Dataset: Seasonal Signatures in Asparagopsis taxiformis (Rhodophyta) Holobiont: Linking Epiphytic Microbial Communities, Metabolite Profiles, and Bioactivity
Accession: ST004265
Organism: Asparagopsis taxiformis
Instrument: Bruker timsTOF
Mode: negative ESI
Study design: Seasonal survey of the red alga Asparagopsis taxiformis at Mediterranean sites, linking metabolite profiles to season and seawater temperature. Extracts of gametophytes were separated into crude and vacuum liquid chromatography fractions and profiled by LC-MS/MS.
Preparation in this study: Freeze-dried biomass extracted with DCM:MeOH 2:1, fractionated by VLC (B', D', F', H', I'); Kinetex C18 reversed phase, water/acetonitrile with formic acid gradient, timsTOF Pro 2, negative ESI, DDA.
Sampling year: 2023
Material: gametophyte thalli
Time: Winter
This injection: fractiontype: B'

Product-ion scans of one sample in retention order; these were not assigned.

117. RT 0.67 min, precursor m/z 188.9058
ProductMz  height
126.905  100

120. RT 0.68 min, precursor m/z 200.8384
ProductMz  height
200.839  100
154.890  45

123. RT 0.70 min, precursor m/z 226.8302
ProductMz  height
226.830  100
126.905  24

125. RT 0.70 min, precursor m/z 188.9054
ProductMz  height
126.905  100

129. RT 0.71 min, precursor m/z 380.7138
ProductMz  height
126.905  100
380.715  12

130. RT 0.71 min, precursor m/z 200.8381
ProductMz  height
120.913  100
200.838  90
118.914  78

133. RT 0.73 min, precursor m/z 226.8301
ProductMz  height
226.831  100

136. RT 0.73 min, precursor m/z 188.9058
ProductMz  height
126.905  100

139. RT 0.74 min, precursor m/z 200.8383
ProductMz  height
120.912  100
118.913  42

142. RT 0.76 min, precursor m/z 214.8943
ProductMz  height
214.907  100

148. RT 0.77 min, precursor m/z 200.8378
ProductMz  height
120.912  100
118.915  85
200.837  41
116.928  30

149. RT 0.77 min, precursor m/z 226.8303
ProductMz  height
226.829  100
100.926  22
126.905  13

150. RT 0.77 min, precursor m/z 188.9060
ProductMz  height
126.905  100

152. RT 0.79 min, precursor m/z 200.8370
ProductMz  height
200.837  100
126.904  39
120.912  38

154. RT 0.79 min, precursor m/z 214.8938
ProductMz  height
170.846  100

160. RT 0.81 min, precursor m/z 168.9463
ProductMz  height
168.948  100

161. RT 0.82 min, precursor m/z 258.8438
ProductMz  height
120.913  100
258.845  61

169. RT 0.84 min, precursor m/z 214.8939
ProductMz  height
170.846  100

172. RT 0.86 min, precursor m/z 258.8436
ProductMz  height
258.844  100
120.911  77

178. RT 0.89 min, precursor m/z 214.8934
ProductMz  height
170.846  100

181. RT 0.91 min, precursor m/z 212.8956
ProductMz  height
154.093  100

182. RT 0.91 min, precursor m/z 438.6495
ProductMz  height
311.744  100
313.740  36
438.651  34
126.904  8

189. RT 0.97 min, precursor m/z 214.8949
ProductMz  height
170.845  100
214.895  71

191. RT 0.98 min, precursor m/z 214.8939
ProductMz  height
214.894  100
172.843  98

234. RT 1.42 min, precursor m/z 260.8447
ProductMz  height
260.842  100
120.913  56

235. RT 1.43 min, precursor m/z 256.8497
ProductMz  height
118.913  100
256.847  66

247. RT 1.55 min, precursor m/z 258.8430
ProductMz  height
120.911  100
258.844  79
118.912  61
172.842  26

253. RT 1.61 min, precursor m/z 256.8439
ProductMz  height
118.914  100
256.846  52

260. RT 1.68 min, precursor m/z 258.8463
ProductMz  height
258.845  100
118.913  34
120.912  27
172.843  14

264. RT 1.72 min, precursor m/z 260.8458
ProductMz  height
260.842  100
120.910  92

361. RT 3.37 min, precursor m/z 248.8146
ProductMz  height
112.990  100

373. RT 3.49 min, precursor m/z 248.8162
ProductMz  height
212.909  100

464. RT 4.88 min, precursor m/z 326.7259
ProductMz  height
160.844  100
238.067  57

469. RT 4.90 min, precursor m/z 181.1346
ProductMz  height
180.160  100

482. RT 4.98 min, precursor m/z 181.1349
ProductMz  height
180.844  100

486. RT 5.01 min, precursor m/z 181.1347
ProductMz  height
181.157  100

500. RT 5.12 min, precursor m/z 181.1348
ProductMz  height
180.841  100

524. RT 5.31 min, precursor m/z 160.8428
ProductMz  height
160.838  100

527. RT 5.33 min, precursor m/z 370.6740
ProductMz  height
160.843  100
158.844  65
288.884  27

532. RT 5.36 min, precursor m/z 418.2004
ProductMz  height
190.099  100
126.906  74
163.089  48
240.881  34
148.069  33
201.114  32
418.205  32

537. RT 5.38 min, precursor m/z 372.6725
ProductMz  height
160.843  100
162.841  66
126.906  44
158.844  35

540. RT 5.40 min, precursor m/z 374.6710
ProductMz  height
162.842  100
126.904  84
160.843  54

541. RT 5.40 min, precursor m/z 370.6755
ProductMz  height
160.842  100
158.846  78

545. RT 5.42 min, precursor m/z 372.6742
ProductMz  height
160.843  100
126.906  67
162.840  14

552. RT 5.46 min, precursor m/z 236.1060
ProductMz  height
155.965  100

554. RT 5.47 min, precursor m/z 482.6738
ProductMz  height
126.905  100

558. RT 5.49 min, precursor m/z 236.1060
ProductMz  height
177.092  100
192.115  68

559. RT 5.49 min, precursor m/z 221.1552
ProductMz  height
221.157  100
156.916  80

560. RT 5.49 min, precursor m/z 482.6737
ProductMz  height
126.904  100

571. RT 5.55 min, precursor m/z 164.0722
ProductMz  height
121.054  100
149.049  58
164.069  50
137.080  41
136.079  36

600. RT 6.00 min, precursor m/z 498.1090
ProductMz  height
126.905  100
190.101  37
320.115  28

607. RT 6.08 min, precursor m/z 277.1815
ProductMz  height
277.181  100
205.158  46

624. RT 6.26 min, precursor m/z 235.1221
ProductMz  height
177.093  100
178.100  62

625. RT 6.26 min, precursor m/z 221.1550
ProductMz  height
220.146  100

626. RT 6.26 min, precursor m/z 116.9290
ProductMz  height
100.927  100
116.930  47

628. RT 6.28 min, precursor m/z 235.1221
ProductMz  height
177.091  100
218.094  48
235.124  48

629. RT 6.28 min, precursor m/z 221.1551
ProductMz  height
221.156  100

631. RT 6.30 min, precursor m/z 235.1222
ProductMz  height
177.092  100

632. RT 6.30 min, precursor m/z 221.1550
ProductMz  height
221.156  100

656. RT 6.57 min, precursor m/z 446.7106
ProductMz  height
140.938  100
126.905  94
265.215  66
